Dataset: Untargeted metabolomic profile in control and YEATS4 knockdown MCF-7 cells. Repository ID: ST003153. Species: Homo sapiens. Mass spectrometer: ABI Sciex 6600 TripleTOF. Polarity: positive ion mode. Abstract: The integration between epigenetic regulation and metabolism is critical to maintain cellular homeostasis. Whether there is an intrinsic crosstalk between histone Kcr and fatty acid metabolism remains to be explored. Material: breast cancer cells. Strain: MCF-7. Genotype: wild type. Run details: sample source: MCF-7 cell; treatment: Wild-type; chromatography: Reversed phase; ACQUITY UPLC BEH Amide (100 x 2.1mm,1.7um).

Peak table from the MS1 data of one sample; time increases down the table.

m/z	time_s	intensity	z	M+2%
640.200	366	4.3e3	-	-
237.001	366	4.0e3	-	-
306.103	366	2.8e3	-	-
535.567	366	2.7e3	-	-
854.342	366	2.5e3	1	-
978.376	366	1.6e3	-	-
384.081	366	1.2e4	-	-
336.100	366	8.3e3	-	-
540.223	366	6.5e3	-	-
386.138	366	3.6e3	-	-
563.216	366	2.8e3	-	-
851.340	366	2.6e3	-	-
383.087	366	2.6e3	-	-
657.168	366	2.4e3	-	-
926.380	366	2.2e3	-	-
308.107	366	2.0e3	-	-
561.182	366	2.0e3	-	-
441.193	366	2.0e3	-	-
707.282	366	2.0e3	-	-
882.342	366	1.6e3	-	-
626.204	366	1.6e3	-	-
712.319	366	1.6e3	-	-
114.059	367	6.8e3	-	-
248.074	367	3.8e3	-	-
645.246	367	2.5e3	-	-
286.164	367	2.1e3	-	-
714.276	367	2.0e3	-	-
343.091	367	1.6e3	-	-
350.133	368	9.6e3	-	-
214.064	368	6.6e3	-	-
115.089	368	6.6e3	-	-
189.094	368	5.2e3	-	-
464.137	368	5.1e3	-	-
122.075	368	4.5e3	-	-
432.240	368	2.6e3	-	-
310.213	368	1.6e3	-	-
149.028	368	7.9e3	1	-
841.442	368	6.5e3	-	-
220.074	368	3.6e3	-	-
724.272	368	3.4e3	-	-
250.998	368	3.1e3	-	-
536.188	368	2.2e3	-	-
141.069	368	2.1e3	-	-
181.064	368	1.8e3	-	-
616.218	368	1.5e3	-	-
517.151	369	8.7e3	-	-
178.063	369	8.0e3	-	-
467.157	369	7.4e3	1	-
116.074	369	5.7e3	-	-
367.081	369	5.6e3	-	-
101.074	369	4.1e3	-	-
151.053	369	4.0e3	-	-
289.061	369	3.7e3	-	-
132.069	369	2.8e3	-	-
533.125	369	2.5e3	-	-
658.401	369	2.0e3	-	-
86.061	369	1.4e3	-	-
74.062	369	7.1e3	-	-
429.264	369	5.5e3	-	-
483.132	369	3.9e3	-	-
140.006	369	3.7e3	-	-
414.276	369	3.5e3	-	-
879.495	369	2.5e3	2	-
462.196	369	2.1e3	-	-
1107.668	369	1.6e3	-	-
304.173	370	1.4e4	-	-
495.168	370	5.9e3	1	-
81.047	370	3.7e3	-	-
481.171	370	3.4e3	-	-
314.044	370	3.2e3	-	-
319.053	370	3.1e3	-	-
666.129	370	2.4e3	-	-
342.030	370	2.0e3	-	-
276.011	370	1.9e3	-	-
614.364	370	1.5e3	-	-
684.151	371	1.4e4	1	-
690.168	371	1.1e4	-	-
475.101	371	1.1e4	1	-
883.248	371	1.0e4	-	-
706.134	371	9.2e3	1	-
668.180	371	8.8e3	1	-
320.050	371	8.6e3	1	-
176.998	371	8.2e3	-	-
429.076	371	7.8e3	-	-
899.218	371	7.5e3	-	-
644.140	371	7.0e3	-	-
439.123	371	6.4e3	-	-
88.042	371	5.8e3	-	-
861.268	371	5.6e3	-	-
62.062	371	5.4e3	-	-
676.168	371	5.2e3	-	-
687.159	371	4.6e3	-	-
211.151	371	4.3e3	-	-
728.120	371	4.0e3	1	-
461.106	371	3.4e3	-	-
497.085	371	2.9e3	-	-
491.077	371	2.4e3	-	-
242.068	371	2.1e3	-	-
200.065	371	2.0e3	-	-
476.254	371	2.0e3	-	-
389.066	371	1.7e3	-	-
391.176	371	1.7e3	-	-
722.106	371	1.5e3	-	-
273.093	371	1.4e3	-	-
261.131	371	1.4e3	-	-
582.144	371	1.3e3	-	-
1137.271	371	1.3e3	-	-
750.112	371	1.3e3	-	-
921.203	371	1.1e4	1	-
943.184	371	9.7e3	1	13
173.027	371	8.6e3	-	-
905.231	371	7.5e3	1	-
712.151	371	5.4e3	-	-
702.383	371	5.3e3	2	-
413.773	371	4.9e3	-	-
233.086	371	4.7e3	-	-
826.540	371	3.8e3	1	20
698.151	371	3.5e3	-	-
357.228	371	3.1e3	-	-
1158.250	371	3.0e3	-	-
959.154	371	2.4e3	-	-
402.234	371	1.8e3	-	-
965.167	372	8.4e3	1	-
927.211	372	6.5e3	1	-
401.080	372	5.3e3	-	-
949.195	372	5.3e3	-	-
95.063	372	4.8e3	-	-
251.133	372	4.7e3	-	-
971.186	372	4.0e3	-	-
734.133	372	3.3e3	-	-
1180.228	372	2.7e3	-	-
709.142	372	1.7e3	-	-
112.090	372	1.4e3	-	-
83.062	373	1.3e4	-	-
361.222	373	4.6e3	-	-
203.057	373	2.2e3	-	-
987.169	373	1.7e3	-	-
446.179	373	1.5e3	-	-
93.047	373	6.9e3	-	-
293.095	373	4.1e3	-	-
480.133	373	3.9e3	-	-
384.204	373	3.0e3	-	-
263.097	374	5.9e3	-	-
285.079	374	5.0e3	-	-
808.183	374	4.1e3	-	-
436.169	374	1.8e3	-	-
359.065	374	1.3e3	-	-
111.078	375	1.0e4	-	-
721.395	375	8.0e3	1	12
186.013	375	7.7e3	1	-
312.127	375	4.3e3	-	-
355.056	375	3.0e3	-	-
192.031	375	2.8e3	-	-
82.055	375	2.6e3	-	-
161.099	375	2.6e3	-	-
133.065	375	1.5e3	-	-
129.665	375	1.4e3	-	-
246.190	375	8.4e3	-	-
317.194	375	7.8e3	-	-
429.178	375	6.7e3	1	-
362.098	375	5.3e3	-	-
418.259	375	4.9e3	-	-
656.820	375	4.0e3	2	-
887.499	375	1.6e3	-	-
645.829	376	7.6e3	2	-
201.023	376	3.4e3	-	-
382.138	376	1.6e3	-	-
305.137	376	1.4e3	-	-
493.111	377	5.6e3	1	-
603.273	377	2.7e3	-	-
109.079	377	1.9e3	-	-
637.183	377	1.0e4	1	23
490.195	377	5.6e3	-	-
215.057	377	3.1e3	-	-
171.101	377	2.8e3	-	-
340.096	377	2.8e3	-	-
223.006	377	2.3e3	-	-
830.448	377	2.2e3	1	-
960.253	377	2.0e3	1	-
288.076	377	2.0e3	-	-
225.218	377	2.0e3	-	-
164.023	377	1.6e3	-	-
291.076	378	1.4e4	1	-
177.039	378	9.3e3	-	-
307.163	378	8.7e3	-	-
479.095	378	7.6e3	-	-
144.016	378	5.6e3	-	-
688.143	378	4.9e3	-	-
272.079	378	4.7e3	-	-
369.229	378	2.8e3	1	-
243.053	378	2.2e3	-	-
982.229	378	2.2e3	1	-
327.019	378	1.8e3	-	-
574.117	378	1.8e3	-	-
275.121	378	1.5e3	-	-
715.370	378	1.5e3	-	-
318.091	378	1.5e3	-	-
1033.191	378	1.5e3	-	-
88.041	379	1.3e4	-	-
745.441	379	7.9e3	1	17
659.165	379	6.8e3	1	19
352.069	379	5.2e3	1	-
614.190	379	3.5e3	-	-
160.085	379	3.0e3	-	-
460.255	379	3.0e3	-	-
371.330	379	2.8e3	-	-
356.090	379	2.5e3	-	-
519.099	379	2.3e3	-	-
319.058	379	2.0e3	-	-
664.143	379	1.9e3	-	-
125.094	379	1.8e3	-	-
178.513	379	1.7e3	-	-
500.304	379	1.7e3	-	-
704.108	379	1.7e3	-	-
457.214	379	1.7e3	-	-
998.207	379	1.5e3	-	-
691.099	379	1.3e3	-	-
966.259	379	1.3e3	-	-
635.170	379	1.3e3	-	-
1042.169	379	1.3e3	-	-
476.181	379	5.5e3	1	-
675.133	379	5.5e3	-	-
345.097	379	4.2e3	-	-
399.160	379	3.5e3	1	-
385.149	379	2.9e3	-	-
517.274	379	2.1e3	-	-
1004.217	379	1.7e3	1	70
677.134	379	1.5e3	-	-
650.240	379	1.4e3	-	-
255.111	379	1.3e3	-	-
289.060	380	7.2e3	-	-
360.165	380	6.4e3	-	-
364.142	380	3.6e3	-	-
534.164	380	3.0e3	-	-
469.100	380	3.0e3	-	-
249.120	380	2.6e3	-	-
346.173	380	2.4e3	-	-
262.060	380	2.4e3	-	-
166.059	380	2.1e3	-	-
464.141	380	2.0e3	-	-
489.212	380	1.8e3	-	-
731.214	380	1.7e3	-	-
491.203	380	1.7e3	-	-
537.187	380	1.7e3	-	-
501.078	380	1.6e3	-	-
458.240	380	1.6e3	-	-
656.154	380	1.6e3	-	-
696.179	380	1.5e3	-	-
325.125	381	1.2e4	-	-
247.102	381	7.9e3	-	-
171.082	381	7.6e3	-	-
163.065	381	4.3e3	-	-
714.399	381	3.8e3	-	-
462.200	381	2.8e3	-	-
388.196	381	2.6e3	-	-
485.293	381	2.6e3	-	-
715.240	381	2.4e3	-	-
1058.595	381	2.4e3	2	-
357.229	381	2.4e3	-	-
681.149	381	2.4e3	1	-
697.114	381	1.8e3	1	-
383.098	381	1.8e3	-	-
299.184	381	1.7e3	-	-
672.223	381	1.6e3	-	-
838.202	381	1.5e3	-	-
696.170	381	1.3e3	-	-
679.381	381	1.3e3	-	-
381.094	381	1.3e4	-	-
416.242	381	7.8e3	-	-
610.294	381	4.6e3	-	-
358.141	381	4.4e3	-	-
373.225	381	2.9e3	-	-
218.132	381	2.5e3	-	-
1021.580	381	2.1e3	2	-
382.102	381	1.8e3	-	-
573.839	381	1.5e3	2	-
250.103	381	1.5e3	-	-
153.864	381	1.5e3	-	-
288.130	382	4.6e3	-	-
131.965	382	3.6e3	-	-
284.169	382	2.3e3	-	-
392.137	382	2.3e3	-	-
588.316	382	2.3e3	-	-
204.094	382	2.0e3	-	-
368.044	382	1.6e3	-	-
609.241	382	1.3e3	-	-
276.177	382	1.4e4	1	-
355.025	382	9.2e3	-	-
357.024	382	4.8e3	-	-
235.922	382	4.6e3	-	-
129.070	382	3.1e3	-	-
132.069	382	3.0e3	-	-
321.135	382	1.8e3	-	-
152.075	382	1.7e3	-	-
74.062	383	6.1e3	-	-
385.144	383	4.5e3	-	-
437.206	383	4.2e3	-	-
476.266	383	4.1e3	-	-
350.137	383	2.9e3	-	-
324.130	383	2.5e3	-	-
323.158	383	2.0e3	-	-
304.072	383	1.5e3	-	-
459.187	384	7.1e3	1	-
304.198	384	4.2e3	-	-
144.070	384	4.1e3	-	-
475.163	384	2.8e3	-	-
387.216	384	1.9e3	-	-
340.101	384	1.8e3	-	-
166.058	384	1.7e3	-	-
272.181	384	8.4e3	1	-
389.231	384	3.2e3	-	-
171.101	384	2.4e3	-	-
255.106	384	2.1e3	-	-
368.036	384	1.6e3	-	-
90.937	384	1.5e3	-	-
443.236	384	1.4e3	-	-
275.063	385	5.9e3	-	-
951.334	385	2.6e3	-	-
951.136	385	2.1e3	-	-
429.214	385	1.7e3	-	-
530.229	385	1.4e3	-	-
252.119	386	7.6e3	1	-
347.206	386	6.4e3	-	-
233.923	386	5.4e3	-	-
348.084	386	3.3e3	-	-
290.092	386	2.9e3	-	-
105.957	386	2.2e3	-	-
378.192	386	2.0e3	-	-
255.108	386	1.4e3	-	-
201.206	386	3.7e3	-	-
427.156	386	1.5e3	-	-
359.170	386	1.4e3	-	-
260.181	387	8.3e3	1	-
198.092	387	7.6e3	1	-
431.135	387	6.2e3	-	-
222.901	387	5.7e3	-	-
103.958	387	4.1e3	-	-
931.492	387	3.2e3	1	16
214.066	387	2.6e3	-	-
305.137	387	2.0e3	-	-
281.104	387	1.4e3	-	-
636.313	387	1.3e3	-	-
98.978	388	8.0e3	-	-
219.105	388	5.7e3	-	-
387.203	389	4.5e3	-	-
784.488	389	2.8e3	1	-
187.078	389	2.3e3	-	-
392.750	389	1.8e3	-	-
694.413	389	1.6e3	2	-
759.443	389	1.5e3	1	-
889.028	389	1.4e3	2	-
563.307	389	1.4e3	-	-
545.351	389	1.3e3	1	-
227.112	389	1.0e4	-	-
807.437	389	3.4e3	-	-
365.120	389	3.3e3	-	-
362.099	389	2.7e3	-	-
888.778	389	2.0e3	2	-
256.105	390	7.3e3	-	-
862.498	390	1.5e3	2	-
495.201	391	5.9e3	1	-
220.902	391	5.8e3	-	-
285.130	391	5.0e3	-	-
261.155	391	4.3e3	-	-
551.268	391	3.6e3	1	-
473.218	391	3.3e3	-	-
529.283	391	3.1e3	-	-
178.065	391	2.6e3	-	-
62.930	391	2.3e3	-	-
235.102	391	1.9e3	-	-
937.480	391	1.7e3	1	-
789.419	391	1.4e3	3	-
267.105	392	2.4e3	-	-
244.377	392	1.4e3	-	-
378.222	392	3.9e3	-	-
513.145	392	2.5e3	-	-
450.147	392	2.5e3	-	-
215.089	392	1.9e3	-	-
257.077	392	1.9e3	-	-
270.154	392	1.5e3	-	-
498.288	392	1.4e3	-	-
276.130	393	1.1e4	1	-
399.203	393	8.5e3	1	-
316.162	393	8.5e3	1	-
622.308	393	6.2e3	1	-
536.135	393	5.4e3	-	-
249.117	393	4.4e3	-	-
600.325	393	3.4e3	-	-
558.116	393	2.2e3	-	-
1181.079	393	1.6e3	2	-
298.113	394	3.1e3	-	-
582.272	394	1.9e3	-	-
241.137	394	1.6e3	-	-
560.292	394	1.5e3	-	-
417.227	394	5.8e3	-	-
359.170	394	3.8e3	1	-
236.650	394	3.6e3	-	-
355.108	394	3.4e3	-	-
444.263	394	3.0e3	-	-
342.180	394	2.6e3	-	-
